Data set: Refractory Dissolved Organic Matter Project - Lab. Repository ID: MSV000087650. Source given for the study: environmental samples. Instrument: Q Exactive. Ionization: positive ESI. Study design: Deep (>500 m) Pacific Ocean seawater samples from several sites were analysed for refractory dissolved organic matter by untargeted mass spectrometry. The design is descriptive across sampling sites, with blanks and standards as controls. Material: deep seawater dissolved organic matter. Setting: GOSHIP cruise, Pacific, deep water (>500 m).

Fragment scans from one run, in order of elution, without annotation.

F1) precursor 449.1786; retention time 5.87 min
# mz  I(rel)
283.095  36
283.132  35
297.111  47
311.126  52
325.142  65
329.101  37
329.138  64
339.121  44
343.154  62
353.138  60
357.133  63
371.148  100
375.145  39
385.162  41
389.118  46
389.159  74
399.143  44
403.179  50
405.144  43
413.156  36
417.156  60
431.171  59

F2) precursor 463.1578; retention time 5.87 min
# mz  I(rel)
297.111  63
311.127  72
325.106  60
325.142  100
329.132  66
339.125  67
339.154  69
343.153  84
353.137  68
357.136  87
357.164  81
367.153  77
371.151  92
385.122  80
385.167  86
403.132  79
403.181  72
419.164  80
431.124  95
431.181  86
445.137  100
445.194  83

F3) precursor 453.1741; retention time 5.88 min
# mz  I(rel)
271.131  5
273.110  6
287.125  8
297.111  7
301.106  6
311.129  6
315.121  8
325.106  6
329.101  6
329.137  9
333.133  8
343.115  9
347.149  8
357.132  9
361.127  8
375.143  9
379.138  6
393.156  10
403.136  6
421.145  9
435.163  7
453.178  100

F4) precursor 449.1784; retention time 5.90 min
# mz  I(rel)
283.131  57
297.109  41
301.108  39
301.138  35
311.126  94
325.142  62
329.101  37
329.138  79
339.121  49
343.117  42
343.153  74
353.137  75
357.132  68
371.149  100
375.143  49
385.168  37
389.161  89
403.178  57
405.146  47
413.156  37
417.156  81
431.166  75

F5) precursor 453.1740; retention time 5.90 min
# mz  I(rel)
269.116  5
283.096  5
287.127  5
297.112  6
301.107  6
311.127  6
315.122  8
325.107  5
329.139  6
333.132  8
343.117  8
347.113  5
347.145  7
357.133  8
361.127  8
375.143  10
379.144  4
393.156  6
403.139  5
421.142  8
435.162  9
453.177  100

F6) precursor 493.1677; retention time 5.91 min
# mz  I(rel)
283.133  69
313.145  66
327.123  69
345.135  60
355.118  78
355.157  87
373.131  66
383.151  65
387.146  73
397.167  65
415.140  58
415.179  78
429.157  57
431.171  66
433.142  98
433.193  66
447.165  58
449.174  80
461.147  99
461.197  100
475.166  79
475.211  91

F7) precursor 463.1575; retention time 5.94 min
# mz  I(rel)
297.114  66
297.142  62
325.107  57
325.143  73
329.139  63
339.123  57
339.160  88
343.155  75
357.134  70
357.171  61
367.155  86
371.114  58
371.147  80
385.125  75
385.164  90
403.179  77
413.161  60
417.196  69
419.164  95
431.137  77
445.151  79
445.195  100

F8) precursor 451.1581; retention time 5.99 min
# mz  I(rel)
285.110  59
299.126  55
313.108  48
313.145  57
317.136  44
327.124  66
327.160  63
331.118  54
331.155  47
341.140  70
345.135  65
355.155  67
359.112  47
359.152  64
373.166  100
391.134  73
391.183  45
407.167  65
419.126  56
419.183  48
433.151  56
433.194  58

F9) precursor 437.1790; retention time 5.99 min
# mz  I(rel)
271.133  45
281.119  35
285.111  46
299.128  56
313.144  65
317.101  35
317.139  58
327.123  67
331.120  37
331.150  49
341.139  65
345.134  62
359.113  38
359.149  100
363.141  41
373.166  47
377.161  58
387.142  41
391.173  44
401.157  35
405.155  66
419.170  54

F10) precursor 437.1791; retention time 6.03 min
# mz  I(rel)
257.116  38
271.133  49
285.113  46
285.143  41
299.127  61
303.123  44
313.108  39
313.143  59
317.103  39
317.139  55
327.122  49
331.118  43
331.154  71
341.139  66
345.134  68
359.112  38
359.149  100
377.162  74
387.139  52
391.174  45
405.154  62
419.169  67

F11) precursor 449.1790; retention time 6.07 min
# mz  I(rel)
283.134  4
297.113  4
297.146  4
301.144  4
311.130  5
325.145  7
329.140  6
339.125  5
343.156  6
353.140  5
357.135  5
357.171  4
371.151  7
375.143  5
385.162  5
389.160  8
399.141  4
403.177  5
405.147  5
417.154  7
431.167  8
449.184  100

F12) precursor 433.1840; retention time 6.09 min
# mz  I(rel)
285.112  42
295.133  55
299.128  45
309.149  48
313.144  68
323.127  43
327.123  60
327.160  77
337.143  48
341.139  66
345.133  51
355.118  51
355.155  100
359.150  53
369.170  63
373.127  75
373.164  84
383.147  46
387.180  81
389.155  58
401.161  70
415.177  78

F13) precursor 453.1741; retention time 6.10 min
# mz  I(rel)
269.118  5
283.095  7
287.129  6
299.125  6
301.108  7
315.124  10
325.145  6
329.140  8
333.131  7
343.118  9
347.149  7
357.135  6
357.171  6
361.133  6
361.166  6
375.143  12
393.160  6
403.136  6
417.155  6
421.158  5
435.162  6
453.177  100

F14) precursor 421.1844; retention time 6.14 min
# mz  I(rel)
273.111  45
283.132  55
287.127  48
297.114  50
297.144  51
301.106  52
301.142  72
311.127  62
315.122  48
315.158  62
325.142  59
329.138  72
343.117  50
343.154  100
347.150  44
361.129  70
361.163  79
371.147  49
375.181  68
389.120  48
389.164  48
403.174  65

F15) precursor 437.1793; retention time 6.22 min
# mz  I(rel)
203.106  4
257.118  6
271.096  5
271.133  7
285.111  6
299.128  10
313.144  7
317.138  8
327.123  9
331.119  6
331.155  8
341.139  6
345.134  8
359.149  13
363.142  5
377.116  4
377.161  10
387.141  6
391.175  6
405.155  8
419.170  7
437.184  100

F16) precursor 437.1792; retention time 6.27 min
# mz  I(rel)
241.122  4
257.117  5
271.133  6
281.116  5
285.112  7
285.143  5
299.127  11
303.124  4
313.144  7
317.135  7
327.123  10
331.118  5
331.154  8
341.139  9
345.134  7
359.149  12
363.144  6
377.160  11
387.139  6
405.152  9
419.167  7
437.184  100

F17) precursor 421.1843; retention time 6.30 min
# mz  I(rel)
283.132  60
287.128  44
297.148  48
301.107  41
301.143  52
311.127  47
315.122  50
315.159  48
325.143  56
329.102  38
329.138  70
343.117  42
343.154  100
347.150  49
357.170  54
361.128  56
361.165  90
371.149  50
375.182  54
389.116  46
389.162  70
403.175  68

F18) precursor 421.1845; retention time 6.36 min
# mz  I(rel)
269.118  40
283.131  57
287.128  45
297.150  49
301.108  40
301.145  65
311.129  49
315.124  46
315.160  57
325.145  70
329.102  44
329.139  73
343.155  100
347.146  42
357.171  48
361.129  53
361.166  86
371.151  74
375.180  43
389.116  48
389.161  73
403.176  69

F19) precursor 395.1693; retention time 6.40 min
# mz  I(rel)
201.092  6
215.106  6
229.122  7
243.102  6
257.116  11
271.131  10
275.127  10
285.111  9
289.109  7
289.142  10
299.129  10
303.124  10
317.138  15
321.136  7
331.154  7
335.151  13
345.133  9
349.169  7
363.143  13
377.158  11
383.997  10
395.171  100

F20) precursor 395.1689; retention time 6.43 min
# mz  I(rel)
229.122  7
243.101  8
243.139  6
257.116  11
261.112  7
271.097  7
271.133  8
275.128  6
285.150  6
289.141  10
299.128  9
303.123  8
317.140  18
331.155  7
335.151  14
345.135  10
349.171  7
359.150  7
363.143  10
377.158  8
383.998  13
395.171  100

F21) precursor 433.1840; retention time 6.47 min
# mz  I(rel)
257.117  4
285.112  4
295.133  6
299.128  5
309.149  5
313.144  8
323.129  5
327.124  5
327.160  8
337.145  6
341.140  5
355.156  12
359.152  4
369.171  4
373.129  6
373.167  10
383.151  5
387.182  7
389.196  4
401.158  6
415.174  7
433.190  100

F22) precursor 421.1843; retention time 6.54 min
# mz  I(rel)
283.132  8
287.127  6
297.114  5
297.147  6
301.142  7
311.126  8
315.122  6
315.158  8
325.142  9
329.138  10
343.116  6
343.154  12
347.149  9
357.169  6
361.127  8
361.165  12
371.148  7
375.181  11
389.116  6
389.157  9
403.175  8
421.190  100

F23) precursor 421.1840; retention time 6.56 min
# mz  I(rel)
257.115  5
269.118  5
283.133  8
297.150  8
301.145  8
311.129  6
315.124  7
315.160  8
325.145  9
329.139  11
329.176  5
343.155  14
347.152  6
357.171  10
361.128  7
361.168  11
371.151  9
375.180  13
385.166  5
389.160  9
403.174  11
421.190  100

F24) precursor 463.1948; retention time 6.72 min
# mz  I(rel)
311.126  43
325.141  77
329.138  39
339.122  52
339.151  52
343.154  72
353.137  53
353.173  35
357.133  51
357.163  47
367.152  47
371.148  58
385.164  100
389.159  36
399.177  35
403.139  39
403.180  60
413.159  45
417.191  47
431.130  38
431.171  60
445.183  50

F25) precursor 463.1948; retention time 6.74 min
# mz  I(rel)
297.148  48
311.128  55
315.159  45
325.143  81
329.139  58
339.127  56
339.155  60
343.154  73
353.138  76
357.133  47
357.170  59
367.154  66
371.148  68
385.127  49
385.159  68
385.201  42
403.176  100
417.188  74
419.208  45
431.130  48
431.171  86
445.181  78

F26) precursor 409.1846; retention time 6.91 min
# mz  I(rel)
229.122  48
243.137  52
247.095  47
257.117  60
271.096  46
271.132  80
275.127  44
285.112  49
285.149  77
289.106  59
289.141  70
299.128  89
303.123  67
313.144  80
317.139  84
331.154  100
345.170  62
349.130  71
349.168  66
359.149  71
377.157  96
391.176  77

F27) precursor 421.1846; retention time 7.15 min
# mz  I(rel)
241.123  5
245.116  5
255.137  4
259.132  4
269.118  5
283.132  7
297.148  5
301.143  7
311.127  6
311.163  4
315.158  7
325.142  7
329.138  9
343.154  10
347.148  6
357.132  4
361.165  10
371.149  8
375.182  5
389.160  9
403.171  6
421.187  100

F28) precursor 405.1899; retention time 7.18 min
# mz  I(rel)
267.137  7
271.131  6
285.148  7
295.133  5
299.129  6
299.165  8
309.150  7
313.145  8
317.211  7
327.124  6
327.161  15
331.156  6
341.139  5
341.176  7
345.134  7
345.171  16
355.154  6
359.188  6
373.128  7
373.167  12
387.179  9
405.193  100

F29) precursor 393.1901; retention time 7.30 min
# mz  I(rel)
241.120  7
255.137  8
259.129  9
269.153  8
273.111  8
273.147  12
283.134  8
287.127  8
287.165  8
297.147  10
301.142  12
315.122  8
315.158  15
319.153  10
329.137  8
333.169  13
343.153  11
347.185  8
361.166  12
375.179  11
383.999  11
393.193  100

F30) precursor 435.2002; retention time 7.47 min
# mz  I(rel)
227.105  46
241.121  46
283.133  65
297.147  94
311.127  47
311.163  47
315.122  49
325.142  100
329.138  63
329.175  54
339.158  58
343.118  60
343.154  84
357.132  51
357.170  82
361.164  55
375.143  66
375.182  68
389.195  52
399.178  55
403.175  79
417.189  47

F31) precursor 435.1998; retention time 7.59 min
# mz  I(rel)
283.134  53
297.149  61
311.164  48
315.125  47
315.160  64
325.145  69
329.139  36
329.175  52
339.160  78
343.155  80
357.171  100
361.165  45
371.150  36
375.140  65
375.182  57
385.165  50
389.203  37
391.176  47
399.141  42
399.180  50
403.176  88
432.001  43

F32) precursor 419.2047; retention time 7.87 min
# mz  I(rel)
267.139  42
281.155  50
299.128  53
299.164  50
309.150  63
313.145  52
313.177  60
323.165  50
327.124  59
327.160  64
331.188  40
341.139  41
341.177  81
359.150  84
359.183  100
369.167  53
373.202  79
383.149  45
387.143  56
387.183  90
401.198  74
408.003  46

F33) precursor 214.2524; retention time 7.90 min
# mz  I(rel)
213.069  13
214.076  11
214.131  1
214.215  1
214.252  100

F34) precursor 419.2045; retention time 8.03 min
# mz  I(rel)
281.153  6
285.148  6
295.132  6
299.128  6
299.164  6
313.144  6
313.180  8
327.160  10
331.225  5
341.175  8
345.170  8
359.152  7
359.184  10
373.205  7
383.147  6
383.186  5
383.239  8
387.143  6
387.180  7
401.198  5
407.996  8
419.210  100

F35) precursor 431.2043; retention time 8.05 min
# mz  I(rel)
283.133  4
297.149  3
311.129  3
311.166  5
325.145  4
325.181  4
329.174  3
335.165  4
339.160  6
339.199  3
343.191  4
353.176  7
357.171  5
371.151  3
371.186  7
381.173  3
385.201  3
387.217  4
399.137  5
399.182  8
413.194  6
431.211  100

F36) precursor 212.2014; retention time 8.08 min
# mz  I(rel)
53.050  1
168.056  2
184.119  1
187.054  1
192.056  6
197.093  1
200.062  2
212.200  100

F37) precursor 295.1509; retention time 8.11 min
# mz  I(rel)
175.112  1
207.117  1
217.123  1
221.133  1
235.112  1
235.132  1
235.151  2
239.108  1
249.128  1
253.122  2
253.159  1
259.169  1
263.106  1
263.163  1
267.102  1
267.137  2
267.175  1
277.122  1
277.181  1
283.055  1
289.066  1
295.151  100

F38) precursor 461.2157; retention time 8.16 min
# mz  I(rel)
119.085  37
149.096  57
177.090  45
243.102  40
295.133  53
297.149  52
299.127  45
309.147  43
337.180  52
341.174  57
351.160  61
355.189  67
365.212  38
369.171  53
383.187  73
387.181  36
401.157  43
401.197  61
425.197  56
429.190  100
443.202  59
443.247  44

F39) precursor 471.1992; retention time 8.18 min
# mz  I(rel)
171.138  4
175.111  2
203.106  2
267.139  2
269.152  2
351.161  3
353.137  2
379.153  3
379.192  4
383.223  3
393.210  3
397.202  3
411.180  3
425.191  3
425.237  3
427.210  3
439.179  4
443.212  2
453.189  3
453.230  3
456.002  3
471.195  100

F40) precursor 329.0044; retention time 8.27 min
# mz  I(rel)
98.984  100
116.994  9
140.010  4
174.992  18
176.988  9
255.100  2
255.137  3
269.116  4
269.153  6
283.169  4
297.147  3
311.163  4

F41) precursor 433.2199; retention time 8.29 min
# mz  I(rel)
267.137  3
281.117  2
295.132  3
295.169  3
313.143  3
313.181  2
323.128  2
323.164  2
327.159  3
337.179  4
341.139  3
341.173  5
355.153  2
355.190  4
359.187  3
373.164  4
373.200  4
397.163  3
401.156  4
401.194  4
415.210  2
433.226  100

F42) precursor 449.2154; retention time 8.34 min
# mz  I(rel)
119.084  4
144.063  4
144.101  5
241.122  4
269.114  4
293.153  4
297.147  5
311.164  5
325.142  4
329.174  5
339.157  6
353.176  5
357.171  7
361.234  6
371.185  6
387.250  4
389.196  6
413.156  5
413.199  5
417.190  9
431.999  5
449.220  100

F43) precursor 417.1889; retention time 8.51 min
# mz  I(rel)
279.138  3
283.134  3
297.150  4
311.166  3
321.187  3
325.145  5
325.182  3
339.160  5
339.197  4
343.156  3
357.171  6
357.209  4
367.191  3
373.201  3
381.169  3
381.208  3
385.163  5
385.197  5
399.178  3
399.219  4
407.997  5
417.186  100

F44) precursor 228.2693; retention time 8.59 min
# mz  I(rel)
227.084  4
227.999  12
228.093  27
228.142  1
228.225  1
228.234  2
228.268  100

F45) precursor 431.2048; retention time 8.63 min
# mz  I(rel)
86.096  4
123.080  3
243.137  2
269.153  3
307.133  3
307.167  3
311.165  4
325.179  3
339.160  4
343.191  3
353.175  3
353.210  3
357.169  5
371.149  3
371.185  8
371.222  3
385.202  4
385.236  3
387.216  4
395.185  3
399.177  5
431.205  100

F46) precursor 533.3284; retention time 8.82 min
# mz  I(rel)
371.276  12
372.280  2
497.214  1
527.996  1
533.328  100

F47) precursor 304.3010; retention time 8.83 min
# mz  I(rel)
91.054  6
212.237  12
304.299  100

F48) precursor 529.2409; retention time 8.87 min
# mz  I(rel)
63.014  2
76.979  2
89.059  2
101.137  2
109.064  2
175.113  2
179.107  3
207.099  2
222.067  4
229.935  2
241.122  2
245.116  2
274.029  3
274.943  2
279.170  2
292.832  2
418.089  2
485.254  5
493.222  3
497.212  5
512.059  4
529.235  100

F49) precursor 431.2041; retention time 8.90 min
# mz  I(rel)
229.122  2
255.137  2
299.163  2
307.133  2
325.145  3
325.180  3
335.165  2
339.160  4
353.176  4
353.213  3
357.169  3
371.187  5
371.224  3
381.170  3
381.207  2
385.202  4
387.214  5
395.181  4
399.180  4
399.219  3
413.193  3
431.200  100

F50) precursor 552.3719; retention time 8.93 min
# mz  I(rel)
50.976  75
61.019  83
69.955  82
85.100  95
185.981  75
203.104  89
227.126  95
237.103  87
248.126  90
270.066  87
284.088  80
375.384  84
418.068  100
437.417  95
531.344  84

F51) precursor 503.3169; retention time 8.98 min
# mz  I(rel)
55.914  1
55.924  6
145.100  1
147.117  1
161.095  1
205.090  1
327.249  19
459.235  1
465.193  1
467.205  1
503.316  100

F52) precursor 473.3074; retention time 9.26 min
# mz  I(rel)
327.201  1
327.250  25
328.253  4
473.307  100

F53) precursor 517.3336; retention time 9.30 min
# mz  I(rel)
327.250  1
371.276  28
372.279  6
517.334  100

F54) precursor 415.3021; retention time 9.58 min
# mz  I(rel)
327.247  1
415.305  100

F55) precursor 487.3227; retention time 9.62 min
# mz  I(rel)
327.249  11
328.253  1
487.324  100

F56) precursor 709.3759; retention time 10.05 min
# mz  I(rel)
52.008  1
59.916  1
154.127  1
177.876  1
191.817  1
283.225  3
327.249  28
328.254  3
361.176  2
364.823  1
371.275  23
372.281  3
389.856  1
395.177  1
396.716  1
415.304  4
502.488  2
647.378  3
665.386  5
677.356  3
691.379  4
709.381  100

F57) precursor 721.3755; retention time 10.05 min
# mz  I(rel)
57.070  1
73.998  1
76.957  2
80.043  1
152.025  1
176.116  1
283.225  4
296.827  1
301.809  1
308.102  1
327.250  24
328.255  3
353.266  1
354.431  1
371.275  21
372.281  4
394.726  1
415.304  4
677.401  4
703.387  3
708.713  1
721.381  100

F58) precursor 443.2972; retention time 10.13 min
# mz  I(rel)
371.282  1
432.002  1
443.300  100

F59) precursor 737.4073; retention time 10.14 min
# mz  I(rel)
81.929  3
81.933  3
93.115  1
129.058  1
152.926  1
169.048  1
180.959  1
218.866  1
220.123  1
327.250  19
328.252  5
371.275  26
372.277  5
415.304  7
441.288  1
534.205  1
574.524  1
606.592  1
675.405  2
693.396  5
719.402  4
737.397  100

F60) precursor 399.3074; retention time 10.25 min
# mz  I(rel)
399.152  1
399.181  1
399.208  1
399.265  65
399.311  100

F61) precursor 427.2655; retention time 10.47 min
# mz  I(rel)
426.290  3
426.406  1
427.160  1
427.182  2
427.261  100
427.304  26
427.403  1

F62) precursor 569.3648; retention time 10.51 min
# mz  I(rel)
87.044  1
89.059  1
133.085  1
371.274  1
415.301  1
441.272  1
569.365  100

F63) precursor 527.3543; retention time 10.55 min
# mz  I(rel)
526.200  1
526.279  1
526.341  53
527.211  1
527.238  1
527.352  100
